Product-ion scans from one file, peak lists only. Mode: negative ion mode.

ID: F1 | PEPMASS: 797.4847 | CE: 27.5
59.0124 = 77, 85.0281 = 229, 87.0073 = 255, 115.0023 = 193, 157.0132 = 233, 175.0238 = 95, 277.2173 = 450, 299.2380 = 87,
361.2386 = 231, 435.2390 = 999
END

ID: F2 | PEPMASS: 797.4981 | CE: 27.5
107.0488 = 31, 119.0490 = 95, 121.0282 = 39, 133.0646 = 23, 152.9947 = 22, 231.1752 = 132, 257.1910 = 359, 325.2538 = 329,
387.2543 = 999, 797.5005 = 76
END

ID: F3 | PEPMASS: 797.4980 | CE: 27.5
80.9638 = 42, 113.0959 = 83, 119.0490 = 57, 121.0282 = 35, 217.1595 = 83, 229.1596 = 59, 231.1750 = 88, 245.1910 = 68,
343.2644 = 594, 387.2545 = 999
END

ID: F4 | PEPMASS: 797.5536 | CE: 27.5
59.0124 = 452, 71.0124 = 237, 82.9527 = 600, 83.0236 = 273, 84.0076 = 999, 89.0229 = 340, 101.0230 = 165, 119.0337 = 227,
532.4747 = 298, 712.5381 = 736
END

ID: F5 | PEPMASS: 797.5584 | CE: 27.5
80.9638 = 217, 164.9855 = 72, 225.0070 = 80, 231.1748 = 283, 247.1700 = 149, 327.2694 = 330, 343.2639 = 67, 345.2792 = 129,
387.2551 = 105, 389.2699 = 999
END

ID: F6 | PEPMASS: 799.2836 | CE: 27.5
59.0124 = 92, 71.0124 = 130, 72.9917 = 17, 85.0279 = 21, 87.0074 = 253, 115.0023 = 525, 136.0757 = 22, 175.0239 = 999,
547.2374 = 19, 623.2555 = 32
END

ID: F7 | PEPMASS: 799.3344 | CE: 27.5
59.0125 = 89, 93.0331 = 56, 121.0282 = 114, 123.0441 = 64, 149.0233 = 82, 151.0390 = 116, 179.0341 = 999, 209.0451 = 308,
351.1598 = 56, 427.2115 = 78
END

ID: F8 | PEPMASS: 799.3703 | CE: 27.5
136.0154 = 416, 137.0234 = 75, 151.0029 = 76, 151.0390 = 558, 166.0263 = 248, 181.0498 = 303, 357.0977 = 150, 359.1498 = 144,
372.1215 = 96, 387.1453 = 999
END

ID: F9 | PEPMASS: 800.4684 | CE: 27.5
107.0489 = 60, 119.0489 = 80, 325.0174 = 70, 327.2694 = 54, 343.9992 = 53, 503.2606 = 48, 505.2043 = 44, 521.2722 = 98,
547.2523 = 74, 800.4691 = 999
END

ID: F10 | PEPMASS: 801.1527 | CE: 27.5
57.0331 = 38, 85.0281 = 225, 87.0073 = 359, 111.0074 = 979, 125.0230 = 50, 129.0181 = 60, 173.0084 = 44, 177.0189 = 36,
191.0190 = 999, 423.0699 = 41
END

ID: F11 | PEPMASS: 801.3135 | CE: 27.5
59.0124 = 503, 123.0437 = 106, 136.0153 = 122, 147.0442 = 95, 151.0392 = 160, 159.0437 = 105, 189.0554 = 139, 651.2618 = 160,
681.2717 = 999, 741.2944 = 440
END

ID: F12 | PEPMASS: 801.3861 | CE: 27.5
160.0518 = 64, 175.0393 = 108, 175.0755 = 61, 189.0551 = 47, 190.0627 = 167, 191.0707 = 119, 193.0497 = 59, 205.0863 = 134,
208.0736 = 135, 359.1504 = 999
END

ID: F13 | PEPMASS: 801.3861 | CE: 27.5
160.0518 = 64, 175.0393 = 108, 175.0755 = 61, 189.0551 = 47, 190.0627 = 167, 191.0707 = 119, 193.0497 = 59, 205.0863 = 134,
208.0736 = 135, 359.1504 = 999
END

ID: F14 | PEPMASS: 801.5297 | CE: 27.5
119.0489 = 52, 145.0285 = 52, 203.1435 = 124, 219.1385 = 213, 327.2695 = 337, 343.2643 = 78, 345.2799 = 280, 389.2700 = 999,
390.2732 = 56, 801.5254 = 117
END

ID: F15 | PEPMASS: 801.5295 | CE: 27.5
119.0489 = 35, 121.0283 = 25, 259.2069 = 152, 275.2020 = 236, 327.2696 = 371, 343.2642 = 29, 345.2801 = 147, 389.2702 = 999,
390.2722 = 24, 801.5307 = 130
END

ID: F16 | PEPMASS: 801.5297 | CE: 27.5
106.0412 = 20, 119.0490 = 40, 121.0277 = 32, 259.2072 = 111, 275.2016 = 88, 327.2697 = 242, 343.2630 = 29, 345.2803 = 356,
389.2702 = 999, 801.5232 = 58
END

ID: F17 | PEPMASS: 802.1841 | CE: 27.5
61.9869 = 440, 145.0286 = 74, 227.0345 = 327, 255.0299 = 582, 256.0375 = 53, 283.0250 = 45, 284.0327 = 999, 285.0405 = 266,
593.1516 = 229, 739.1889 = 699
END

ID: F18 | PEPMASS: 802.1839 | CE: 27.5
61.9869 = 270, 145.0284 = 70, 227.0346 = 317, 255.0298 = 632, 256.0358 = 84, 284.0326 = 999, 285.0401 = 283, 593.1500 = 290,
739.1886 = 702, 740.1906 = 66
END

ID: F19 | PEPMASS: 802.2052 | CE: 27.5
61.9869 = 297, 151.0023 = 31, 227.0346 = 307, 229.0515 = 19, 255.0298 = 634, 256.0367 = 54, 284.0327 = 999, 285.0397 = 122,
739.2097 = 719, 740.2113 = 27
END

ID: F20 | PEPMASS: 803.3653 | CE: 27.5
121.0280 = 131, 146.0362 = 422, 161.0595 = 133, 164.0467 = 343, 179.0705 = 650, 180.0420 = 489, 191.0710 = 146, 195.0656 = 999,
327.1248 = 130, 427.2128 = 214
END

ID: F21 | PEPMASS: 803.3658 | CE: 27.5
122.0361 = 195, 146.0361 = 592, 164.0468 = 434, 176.0472 = 349, 179.0705 = 807, 180.0421 = 452, 191.0708 = 373, 195.0655 = 999,
427.2125 = 423, 593.2034 = 211
END

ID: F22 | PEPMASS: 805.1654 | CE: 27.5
79.9558 = 36, 93.0330 = 10, 96.9587 = 999, 96.9832 = 15, 211.0761 = 21, 255.0657 = 16, 365.0337 = 543
END

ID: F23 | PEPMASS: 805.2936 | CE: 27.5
59.0125 = 26, 89.0229 = 32, 108.0203 = 171, 123.0438 = 103, 125.0233 = 26, 152.0104 = 487, 167.0340 = 999, 181.0490 = 23,
293.0883 = 58, 347.1138 = 206
END

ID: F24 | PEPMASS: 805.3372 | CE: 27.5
61.9869 = 246, 96.9587 = 399, 160.0519 = 346, 175.0754 = 386, 329.1400 = 999, 409.2017 = 448, 410.2031 = 136, 566.7138 = 130,
696.0697 = 125, 739.3484 = 174
END

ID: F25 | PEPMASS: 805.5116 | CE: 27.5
59.0124 = 28, 71.0124 = 23, 89.0230 = 16, 101.0229 = 24, 195.1382 = 82, 223.1336 = 58, 253.0927 = 140, 275.2017 = 55,
293.2122 = 999, 294.2162 = 20
END

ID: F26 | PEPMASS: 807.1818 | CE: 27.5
79.9559 = 14, 93.0331 = 752, 94.0366 = 10, 96.9587 = 149, 98.9546 = 12, 122.9744 = 41, 137.0232 = 999, 229.0171 = 71,
367.0495 = 599, 368.0532 = 17
END

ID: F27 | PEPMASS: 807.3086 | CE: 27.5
72.9917 = 999, 191.1434 = 124, 207.1021 = 115, 235.1337 = 44, 291.1608 = 41, 309.1708 = 130, 321.1705 = 57, 347.1501 = 78,
365.1605 = 149, 383.1713 = 335
END

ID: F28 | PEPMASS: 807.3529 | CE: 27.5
58.9161 = 284, 96.9591 = 325, 160.0524 = 464, 175.0762 = 450, 221.8544 = 309, 239.1700 = 348, 329.1405 = 999, 787.9400 = 336
END

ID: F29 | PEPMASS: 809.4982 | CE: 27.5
75.8903 = 600, 91.0751 = 665, 107.0300 = 711, 193.8811 = 825, 282.9614 = 864, 789.0339 = 891, 799.8274 = 999
END

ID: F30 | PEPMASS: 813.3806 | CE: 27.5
122.8926 = 45, 145.0278 = 47, 278.9889 = 53, 293.0042 = 34, 389.1788 = 33, 389.2695 = 34, 407.1445 = 527, 415.1590 = 43,
451.1348 = 999, 452.1389 = 32
END

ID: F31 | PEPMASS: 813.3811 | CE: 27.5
122.8931 = 51, 278.9886 = 104, 369.1517 = 132, 371.1680 = 215, 389.1790 = 133, 405.1301 = 50, 407.1452 = 199, 415.1582 = 488,
447.1473 = 60, 451.1347 = 999
END

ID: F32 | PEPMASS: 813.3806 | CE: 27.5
217.1591 = 61, 361.2381 = 116, 367.1361 = 88, 369.1516 = 182, 371.1684 = 225, 389.1785 = 251, 407.1451 = 205, 415.1582 = 877,
451.1346 = 999, 452.1387 = 57
END

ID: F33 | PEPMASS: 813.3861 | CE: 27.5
59.0125 = 547, 121.0283 = 147, 134.0363 = 97, 189.0549 = 106, 190.0629 = 189, 205.0864 = 213, 326.1170 = 291, 341.1394 = 556,
401.1609 = 999, 411.2164 = 306
END

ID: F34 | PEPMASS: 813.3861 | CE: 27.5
59.0124 = 529, 121.0281 = 129, 151.0388 = 100, 189.0552 = 109, 190.0628 = 261, 205.0864 = 224, 326.1161 = 268, 341.1394 = 671,
401.1608 = 999, 411.2174 = 202
END

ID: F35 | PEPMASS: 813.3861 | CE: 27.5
59.0124 = 523, 121.0281 = 126, 160.0519 = 97, 189.0548 = 91, 190.0628 = 200, 205.0864 = 191, 326.1161 = 252, 341.1394 = 584,
401.1608 = 999, 411.2177 = 199
END

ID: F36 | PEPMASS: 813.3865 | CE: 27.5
59.0124 = 599, 121.0282 = 122, 134.0364 = 122, 190.0627 = 249, 205.0866 = 201, 326.1164 = 274, 341.1394 = 663, 393.2075 = 297,
401.1608 = 999, 411.2180 = 409
END

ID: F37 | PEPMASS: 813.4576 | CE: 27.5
78.9573 = 176, 117.0334 = 350, 119.0491 = 389, 145.0280 = 999, 163.0389 = 220, 249.1860 = 317, 309.2061 = 185, 407.1451 = 321,
451.1357 = 719, 667.4639 = 305
END

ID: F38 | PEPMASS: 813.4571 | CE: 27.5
119.0490 = 413, 145.0284 = 999, 163.0391 = 328, 231.1758 = 197, 327.2700 = 287, 345.2820 = 234, 389.2698 = 989, 516.6860 = 199,
667.4628 = 302, 790.7878 = 191
END

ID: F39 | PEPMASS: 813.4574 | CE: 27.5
117.0333 = 278, 119.0490 = 393, 121.0285 = 48, 145.0284 = 999, 163.0391 = 247, 211.0763 = 54, 277.2180 = 64, 389.2718 = 41,
649.4489 = 41, 667.4581 = 292
END

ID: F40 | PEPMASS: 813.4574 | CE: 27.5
117.0332 = 355, 119.0489 = 400, 145.0284 = 999, 163.0389 = 249, 211.0770 = 95, 277.2183 = 117, 327.2697 = 47, 389.2719 = 78,
468.5425 = 40, 667.4581 = 280
END

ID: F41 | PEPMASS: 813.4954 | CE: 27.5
117.0333 = 314, 118.0414 = 20, 119.0490 = 403, 121.0282 = 45, 145.0284 = 999, 162.0314 = 17, 163.0391 = 247, 649.4471 = 59,
667.4589 = 281, 813.4961 = 410
END

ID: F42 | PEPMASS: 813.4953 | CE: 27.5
117.0333 = 332, 118.0413 = 26, 119.0489 = 406, 121.0281 = 46, 145.0283 = 999, 162.0311 = 17, 163.0390 = 244, 649.4479 = 62,
667.4590 = 264, 813.4957 = 446
END

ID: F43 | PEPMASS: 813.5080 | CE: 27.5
93.0331 = 25, 106.0411 = 26, 107.0489 = 205, 119.0489 = 73, 121.0283 = 109, 175.1119 = 51, 351.2695 = 354, 395.2593 = 999,
396.2609 = 28, 813.5076 = 205
END

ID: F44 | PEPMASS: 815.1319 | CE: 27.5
71.0124 = 151, 72.9916 = 46, 73.0280 = 132, 89.0230 = 62, 99.0074 = 85, 112.9865 = 33, 115.0024 = 167, 124.9869 = 33,
142.9975 = 33, 204.9983 = 999
END

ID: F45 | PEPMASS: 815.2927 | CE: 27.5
59.0125 = 234, 136.0154 = 73, 151.0392 = 105, 180.0423 = 66, 195.0655 = 140, 281.0814 = 50, 387.1463 = 60, 425.1980 = 75,
561.2136 = 999, 815.2949 = 59
END

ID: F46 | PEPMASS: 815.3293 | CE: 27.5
150.0311 = 99, 151.0389 = 118, 162.0313 = 245, 165.0549 = 69, 167.0336 = 83, 179.0339 = 60, 180.0420 = 649, 181.0497 = 92,
195.0656 = 999, 621.2701 = 148
END

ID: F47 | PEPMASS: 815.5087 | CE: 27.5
191.1432 = 77, 219.1386 = 358, 231.1750 = 177, 243.1753 = 119, 325.2535 = 101, 343.2641 = 132, 361.2756 = 135, 387.2544 = 726,
405.2647 = 999, 815.5071 = 84
END

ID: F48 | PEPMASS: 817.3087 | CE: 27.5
59.0125 = 303, 136.0155 = 296, 150.0313 = 194, 151.0391 = 311, 176.0466 = 120, 709.2690 = 148, 739.2749 = 219, 759.3121 = 124,
799.2971 = 999, 817.3072 = 774
END

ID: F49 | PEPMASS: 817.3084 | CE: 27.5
59.0124 = 695, 136.0152 = 77, 151.0389 = 97, 243.0664 = 74, 257.0830 = 60, 290.0808 = 60, 535.1989 = 91, 561.2120 = 88,
595.2190 = 999, 817.3088 = 678
END

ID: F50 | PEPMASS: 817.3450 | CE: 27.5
152.0105 = 367, 167.0341 = 347, 180.0424 = 153, 190.0627 = 106, 195.0656 = 218, 359.1508 = 267, 389.1245 = 413, 409.2041 = 100,
412.1896 = 170, 427.2128 = 999
END

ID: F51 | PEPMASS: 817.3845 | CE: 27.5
59.0124 = 999, 71.0123 = 27, 141.0158 = 627, 277.2174 = 83, 359.2196 = 55, 397.1349 = 130, 415.1454 = 27, 419.1171 = 32,
437.1274 = 55, 697.3405 = 41
END

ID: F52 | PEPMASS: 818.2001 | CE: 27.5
151.0026 = 50, 178.9978 = 36, 243.0297 = 93, 255.0298 = 244, 271.0249 = 536, 299.0186 = 25, 300.0276 = 999, 301.0348 = 53,
755.2046 = 544, 756.2051 = 26
END

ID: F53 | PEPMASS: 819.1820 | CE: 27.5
79.9559 = 40, 96.9587 = 999, 96.9834 = 16, 120.9953 = 33, 226.0635 = 12, 285.0771 = 13, 380.8070 = 12, 395.0444 = 539,
396.0490 = 12
END

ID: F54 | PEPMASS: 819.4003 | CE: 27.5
59.0124 = 999, 71.0126 = 23, 141.0158 = 667, 279.2329 = 100, 361.2364 = 65, 397.1364 = 151, 415.1482 = 32, 419.1186 = 25,
437.1270 = 52, 699.3502 = 47
END

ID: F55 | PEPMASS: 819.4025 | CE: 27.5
59.0124 = 999, 71.0124 = 214, 73.0280 = 258, 89.0230 = 163, 101.0230 = 332, 113.0230 = 134, 115.0387 = 119, 121.0282 = 98,
161.0444 = 123, 417.2131 = 107
END

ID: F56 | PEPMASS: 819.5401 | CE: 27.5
229.1597 = 168, 231.1752 = 839, 297.1468 = 378, 327.2692 = 280, 359.1479 = 165, 363.2911 = 149, 389.2700 = 999, 390.2737 = 174,
411.2522 = 450, 455.2424 = 193
END

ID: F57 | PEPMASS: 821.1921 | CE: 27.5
243.0297 = 119, 270.0170 = 116, 271.0250 = 173, 299.0198 = 212, 300.0276 = 376, 313.0356 = 332, 314.0435 = 325, 315.0512 = 987,
623.1622 = 999, 785.2150 = 105
END

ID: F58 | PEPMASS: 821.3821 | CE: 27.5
73.0281 = 210, 83.0488 = 90, 93.0331 = 490, 111.0439 = 219, 137.0231 = 186, 155.0339 = 126, 173.0446 = 999, 249.1861 = 91,
397.1353 = 208, 415.1462 = 69
END

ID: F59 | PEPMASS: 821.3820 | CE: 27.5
73.0281 = 217, 83.0488 = 81, 93.0332 = 515, 99.0438 = 73, 111.0438 = 224, 137.0233 = 196, 155.0341 = 133, 173.0446 = 999,
249.1862 = 96, 397.1350 = 224
END

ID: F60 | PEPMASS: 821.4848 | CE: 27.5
78.9576 = 73, 85.0280 = 200, 87.0073 = 233, 115.0023 = 189, 152.9948 = 192, 157.0131 = 184, 175.0238 = 94, 277.2172 = 418,
385.2386 = 425, 435.2390 = 999
END

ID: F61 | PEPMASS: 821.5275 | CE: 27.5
96.9588 = 170, 247.2079 = 165, 265.2173 = 81, 294.8423 = 80, 309.2075 = 205, 327.2169 = 581, 345.2284 = 999, 419.2653 = 168,
669.1136 = 81, 821.5261 = 910
END

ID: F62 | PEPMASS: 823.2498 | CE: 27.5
74.0233 = 144, 99.0551 = 148, 128.0340 = 395, 143.0450 = 569, 160.0063 = 135, 179.0454 = 132, 254.0781 = 139, 272.0891 = 207,
306.0766 = 999, 516.1658 = 504
END

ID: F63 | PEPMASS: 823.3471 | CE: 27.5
65.9361 = 131, 113.1474 = 131, 146.0362 = 236, 179.0706 = 335, 180.0424 = 217, 195.0652 = 999, 247.7444 = 158, 607.2767 = 176,
804.9027 = 194
END

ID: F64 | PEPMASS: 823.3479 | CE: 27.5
96.9586 = 427, 146.0370 = 319, 179.0707 = 742, 180.0425 = 280, 195.0660 = 999, 253.8464 = 261, 385.9947 = 273, 508.7296 = 278,
610.0296 = 316, 617.5608 = 336
END

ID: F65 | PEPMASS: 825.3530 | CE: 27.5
59.0124 = 254, 71.0124 = 247, 183.0266 = 622, 193.1202 = 279, 337.1634 = 269, 355.1740 = 446, 379.1740 = 195, 381.1534 = 258,
397.1844 = 999, 399.1635 = 293
END

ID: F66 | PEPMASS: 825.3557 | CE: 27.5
59.0124 = 278, 71.0124 = 208, 89.0229 = 217, 115.0388 = 379, 217.1592 = 364, 245.1546 = 443, 333.1349 = 279, 351.1451 = 999,
407.1355 = 310, 417.2137 = 422
END

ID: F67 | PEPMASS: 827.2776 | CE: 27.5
109.0282 = 209, 123.0439 = 146, 125.0232 = 148, 137.0231 = 93, 203.0707 = 157, 245.0818 = 141, 289.0720 = 707, 360.1216 = 135,
375.1451 = 999, 537.1979 = 192
END

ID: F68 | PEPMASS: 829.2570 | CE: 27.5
83.0488 = 999, 99.0801 = 153, 101.0594 = 187, 111.0438 = 525, 127.0388 = 373, 135.0439 = 175, 171.0288 = 209, 175.1118 = 143,
193.1226 = 834, 343.1037 = 215
END

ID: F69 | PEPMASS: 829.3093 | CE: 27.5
59.0124 = 88, 121.0282 = 79, 150.0315 = 87, 151.0390 = 120, 162.0312 = 268, 167.0342 = 95, 179.0342 = 69, 180.0420 = 662,
195.0656 = 999, 387.1029 = 83
END

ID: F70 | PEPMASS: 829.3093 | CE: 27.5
59.0124 = 88, 121.0282 = 79, 150.0315 = 87, 151.0390 = 120, 162.0312 = 268, 167.0342 = 95, 179.0342 = 69, 180.0420 = 662,
195.0656 = 999, 387.1029 = 83
END

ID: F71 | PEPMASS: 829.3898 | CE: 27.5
119.0490 = 29, 121.0283 = 34, 122.8929 = 66, 214.9556 = 55, 323.2382 = 27, 415.1503 = 142, 433.1603 = 172, 459.1400 = 999,
460.1438 = 53, 793.4117 = 67
END

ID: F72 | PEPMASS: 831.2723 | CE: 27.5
69.0331 = 54, 72.9917 = 157, 97.0281 = 108, 113.0231 = 532, 125.0231 = 545, 141.0182 = 63, 261.1506 = 42, 367.1400 = 999,
395.1349 = 113, 423.1299 = 370
END

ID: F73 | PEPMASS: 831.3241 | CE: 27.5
59.0124 = 318, 136.0155 = 352, 137.0237 = 97, 151.0389 = 302, 180.0420 = 116, 195.0655 = 166, 709.2650 = 141, 739.2765 = 301,
799.2982 = 999, 831.3240 = 376
END

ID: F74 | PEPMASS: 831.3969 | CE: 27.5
59.0125 = 636, 162.0310 = 182, 180.0422 = 291, 190.0629 = 212, 195.0655 = 561, 326.1161 = 262, 341.1393 = 534, 353.1749 = 194,
401.1607 = 999, 429.2293 = 275
END

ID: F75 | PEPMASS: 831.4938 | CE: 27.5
71.0124 = 60, 79.9559 = 208, 80.9637 = 560, 94.9794 = 144, 134.9745 = 54, 148.9904 = 62, 152.9852 = 62, 164.9853 = 147,
225.0070 = 226, 831.4938 = 999
END

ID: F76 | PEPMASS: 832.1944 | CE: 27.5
61.9869 = 836, 243.0298 = 314, 255.0300 = 177, 271.0251 = 476, 299.0198 = 992, 300.0274 = 199, 314.0434 = 905, 315.0511 = 297,
623.1627 = 209, 769.1996 = 999
END

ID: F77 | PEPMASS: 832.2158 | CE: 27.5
61.9869 = 633, 243.0297 = 328, 255.0300 = 126, 271.0249 = 424, 285.0409 = 99, 299.0197 = 831, 300.0267 = 96, 314.0435 = 999,
315.0506 = 176, 769.2203 = 989
END

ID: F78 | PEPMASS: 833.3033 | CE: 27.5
59.0124 = 999, 243.0658 = 133, 301.0716 = 171, 316.0952 = 291, 348.0851 = 289, 355.1187 = 113, 389.1247 = 506, 577.2073 = 168,
611.2138 = 699, 833.3036 = 758
END

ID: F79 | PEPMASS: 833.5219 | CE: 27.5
117.0333 = 277, 118.0415 = 35, 119.0490 = 337, 121.0282 = 95, 145.0284 = 748, 162.0309 = 43, 163.0390 = 190, 415.2494 = 999,
416.2533 = 48, 417.2647 = 642
END

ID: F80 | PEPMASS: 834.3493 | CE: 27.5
74.0233 = 91, 99.0550 = 91, 128.0341 = 278, 143.0451 = 386, 160.0063 = 112, 179.0451 = 69, 210.0878 = 72, 254.0784 = 74,
272.0887 = 136, 306.0766 = 999
END

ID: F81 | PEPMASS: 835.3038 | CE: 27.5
72.9917 = 425, 125.0232 = 221, 165.1275 = 32, 193.1231 = 65, 219.1388 = 24, 257.1545 = 62, 275.1655 = 83, 319.1553 = 345,
337.1660 = 999, 411.1665 = 604
END

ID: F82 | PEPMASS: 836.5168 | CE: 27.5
61.9869 = 999, 277.2186 = 27, 278.2213 = 41
END

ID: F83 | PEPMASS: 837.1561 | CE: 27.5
79.9559 = 16, 96.9324 = 14, 96.9587 = 999, 96.9814 = 11, 227.0351 = 10, 255.0298 = 21, 284.0323 = 34, 739.1891 = 21
END

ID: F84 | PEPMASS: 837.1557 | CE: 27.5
79.9559 = 19, 96.9587 = 999, 96.9833 = 16, 255.0295 = 11, 284.0324 = 18, 739.1900 = 11
END

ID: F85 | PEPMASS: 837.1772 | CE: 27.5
79.9559 = 15, 96.9587 = 999, 96.9848 = 14, 227.0348 = 10, 255.0300 = 21, 284.0328 = 34, 739.2089 = 20
END

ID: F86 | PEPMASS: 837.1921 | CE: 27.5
79.9559 = 14, 96.9587 = 106, 108.0203 = 222, 122.9745 = 39, 123.0439 = 143, 152.0104 = 631, 167.0340 = 999, 168.0380 = 13,
229.0173 = 73, 397.0601 = 571
END

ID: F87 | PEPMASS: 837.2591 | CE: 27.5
96.9586 = 279, 217.1593 = 500, 245.1544 = 585, 333.1348 = 323, 351.1450 = 999, 401.1207 = 106, 407.1348 = 291, 429.1177 = 115,
781.2751 = 123, 837.2551 = 98
END

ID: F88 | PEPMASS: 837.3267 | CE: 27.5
164.0471 = 284, 179.0706 = 388, 180.0417 = 397, 195.0654 = 999, 329.1412 = 223, 393.1704 = 337, 405.1724 = 324, 407.1869 = 309,
603.2621 = 388, 801.3395 = 244
END

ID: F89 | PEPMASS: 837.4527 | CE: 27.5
119.0496 = 19, 122.8930 = 49, 210.9613 = 24, 214.9571 = 50, 327.2688 = 44, 419.1806 = 295, 437.1918 = 326, 463.1712 = 999,
505.0738 = 24, 801.4755 = 114
END

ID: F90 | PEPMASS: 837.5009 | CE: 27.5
59.0124 = 60, 71.0124 = 30, 101.0230 = 46, 169.0863 = 98, 235.0824 = 107, 253.0926 = 123, 263.1651 = 69, 277.2173 = 999,
281.1758 = 201, 341.2121 = 32
END

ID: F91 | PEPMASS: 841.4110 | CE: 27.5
122.8932 = 67, 278.9897 = 79, 315.2697 = 53, 399.2026 = 89, 407.1450 = 555, 417.2117 = 85, 435.1782 = 75, 443.1887 = 649,
451.1343 = 999, 479.1654 = 469
END

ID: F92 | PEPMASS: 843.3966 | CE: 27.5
59.0124 = 425, 137.0234 = 62, 190.0628 = 69, 205.0500 = 95, 220.0737 = 106, 235.0975 = 80, 341.1027 = 119, 356.1275 = 139,
371.1500 = 403, 431.1713 = 999
END

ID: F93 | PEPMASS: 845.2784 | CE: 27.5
59.0124 = 332, 71.0124 = 278, 87.0073 = 85, 89.0230 = 460, 101.0230 = 237, 113.0231 = 144, 179.0553 = 262, 221.0663 = 228,
341.1092 = 115, 503.1623 = 999
END

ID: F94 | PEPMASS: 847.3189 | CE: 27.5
59.0124 = 744, 151.0392 = 265, 162.0314 = 246, 178.0262 = 274, 180.0419 = 519, 181.0492 = 179, 193.0498 = 322, 195.0654 = 999,
625.2274 = 783, 847.3194 = 927
END

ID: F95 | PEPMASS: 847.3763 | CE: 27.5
72.9917 = 410, 125.0231 = 220, 165.1275 = 27, 193.1229 = 52, 247.1701 = 24, 257.1551 = 50, 275.1658 = 71, 319.1553 = 335,
337.1660 = 999, 411.1665 = 725
END

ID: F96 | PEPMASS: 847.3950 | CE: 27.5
73.0280 = 79, 88.0389 = 228, 113.0342 = 204, 127.0500 = 105, 144.0767 = 67, 145.0607 = 89, 180.0771 = 72, 355.1627 = 126,
423.1299 = 999, 847.3959 = 618
END

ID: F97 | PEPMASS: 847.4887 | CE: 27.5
71.0123 = 68, 78.9844 = 64, 79.9558 = 112, 80.9637 = 722, 94.9794 = 172, 148.9902 = 70, 152.9851 = 80, 164.9854 = 154,
225.0070 = 232, 847.4890 = 999
END

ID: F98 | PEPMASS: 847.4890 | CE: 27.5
78.9845 = 50, 79.9559 = 98, 80.9637 = 561, 94.9793 = 131, 134.9749 = 48, 148.9904 = 60, 152.9850 = 64, 164.9853 = 125,
225.0068 = 197, 847.4882 = 999
END

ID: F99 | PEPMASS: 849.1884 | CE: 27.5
72.9917 = 232, 107.0489 = 121, 125.0232 = 142, 165.0547 = 570, 177.0184 = 160, 179.0341 = 174, 193.0500 = 132, 255.0511 = 999,
407.0775 = 132, 425.0885 = 167
END

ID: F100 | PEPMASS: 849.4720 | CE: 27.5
117.0332 = 273, 118.0407 = 19, 119.0489 = 435, 121.0281 = 45, 145.0284 = 999, 163.0390 = 276, 649.4494 = 64, 667.4587 = 309,
813.4954 = 720, 814.5059 = 23
END

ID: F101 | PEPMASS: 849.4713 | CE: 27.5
117.0333 = 262, 119.0490 = 415, 121.0283 = 38, 145.0284 = 999, 163.0391 = 281, 434.4367 = 18, 649.4493 = 61, 667.4573 = 308,
747.5432 = 19, 813.4960 = 834
END

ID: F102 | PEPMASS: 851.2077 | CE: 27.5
79.9559 = 14, 96.9587 = 120, 108.0203 = 244, 122.9744 = 31, 123.0439 = 142, 152.0104 = 654, 167.0340 = 999, 259.0280 = 77,
353.1609 = 20, 427.0705 = 499
END

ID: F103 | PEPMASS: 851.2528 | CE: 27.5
181.1228 = 84, 217.1594 = 396, 245.1546 = 490, 263.1652 = 119, 289.1448 = 102, 333.1346 = 452, 351.1450 = 975, 379.1393 = 96,
407.1350 = 999, 443.1106 = 143
END

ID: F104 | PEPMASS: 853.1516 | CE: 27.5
79.9559 = 17, 96.9340 = 15, 96.9587 = 999, 255.0298 = 11, 271.0252 = 19, 300.0275 = 44, 755.1830 = 18
END

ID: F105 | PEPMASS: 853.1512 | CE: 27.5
79.9559 = 17, 96.9322 = 13, 96.9587 = 999, 96.9816 = 11, 255.0311 = 11, 271.0249 = 28, 300.0274 = 40, 755.1808 = 21
END

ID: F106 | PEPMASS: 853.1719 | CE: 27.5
79.9558 = 17, 96.9586 = 999, 96.9834 = 14, 255.0294 = 10, 271.0250 = 22, 300.0276 = 44, 755.2037 = 23
END

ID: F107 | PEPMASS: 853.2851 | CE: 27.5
96.9589 = 168, 136.0159 = 64, 151.0397 = 102, 167.0340 = 67, 179.0712 = 130, 195.0656 = 67, 527.1933 = 68, 535.1998 = 97,
595.2184 = 999, 773.2142 = 68
END

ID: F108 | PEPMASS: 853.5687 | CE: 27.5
107.0486 = 13, 119.0488 = 31, 121.0282 = 21, 203.1435 = 108, 219.1387 = 175, 299.2381 = 318, 315.2336 = 28, 317.2483 = 145,
361.2386 = 999, 362.2424 = 13
END

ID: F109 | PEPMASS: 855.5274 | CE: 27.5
71.0123 = 37, 117.0332 = 191, 119.0489 = 222, 121.0282 = 76, 145.0283 = 535, 162.0312 = 39, 163.0390 = 124, 277.2173 = 209,
415.2491 = 999, 416.2540 = 31
END

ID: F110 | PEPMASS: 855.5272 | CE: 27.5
115.0023 = 63, 117.0333 = 175, 119.0489 = 230, 121.0282 = 75, 145.0283 = 500, 163.0391 = 120, 175.0239 = 121, 277.2174 = 41,
415.2493 = 999, 416.2524 = 35
END

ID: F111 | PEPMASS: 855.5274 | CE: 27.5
71.0124 = 31, 117.0332 = 180, 119.0489 = 221, 121.0281 = 60, 145.0283 = 491, 163.0390 = 130, 249.1862 = 33, 277.2172 = 170,
327.2180 = 60, 415.2492 = 999
END

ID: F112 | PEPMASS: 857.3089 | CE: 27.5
71.0124 = 87, 72.9917 = 214, 97.0281 = 119, 113.0230 = 304, 125.0231 = 595, 141.0185 = 78, 259.1341 = 82, 373.1870 = 162,
383.1351 = 999, 439.1247 = 346
END

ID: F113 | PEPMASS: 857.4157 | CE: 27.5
71.0124 = 176, 89.0230 = 118, 101.0231 = 140, 113.0231 = 113, 115.0387 = 275, 123.0051 = 198, 153.1273 = 119, 259.1314 = 178,
417.2131 = 136, 439.1952 = 999
END

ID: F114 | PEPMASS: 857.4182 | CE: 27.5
73.0281 = 46, 139.0753 = 156, 251.1806 = 36, 269.1912 = 25, 287.2027 = 25, 301.1808 = 26, 331.1917 = 144, 349.2024 = 999,
373.2018 = 59, 391.2132 = 500
END

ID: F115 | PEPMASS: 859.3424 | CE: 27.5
243.1389 = 205, 287.1292 = 348, 337.1657 = 163, 349.1317 = 187, 349.2018 = 537, 350.2058 = 178, 367.1399 = 999, 391.2127 = 221,
411.1665 = 188, 423.1298 = 380
END

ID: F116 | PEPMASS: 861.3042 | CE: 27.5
71.0124 = 500, 89.0230 = 860, 101.0229 = 313, 113.0230 = 217, 119.0337 = 282, 161.0449 = 95, 179.0552 = 999, 180.0420 = 189,
195.0655 = 306, 537.1978 = 975
END

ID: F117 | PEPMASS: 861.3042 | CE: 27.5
71.0124 = 485, 89.0230 = 860, 101.0231 = 271, 113.0230 = 253, 119.0337 = 327, 161.0446 = 74, 179.0553 = 999, 180.0419 = 148,
195.0656 = 351, 537.1983 = 857
END

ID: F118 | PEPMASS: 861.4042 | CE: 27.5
269.1903 = 50, 307.1680 = 62, 309.1836 = 185, 335.1627 = 93, 355.1892 = 999, 371.1850 = 63, 397.2006 = 233, 399.1791 = 287,
415.2166 = 66, 441.1896 = 74
END

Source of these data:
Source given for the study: Ginkgo biloba
Acquired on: Q Exactive
Data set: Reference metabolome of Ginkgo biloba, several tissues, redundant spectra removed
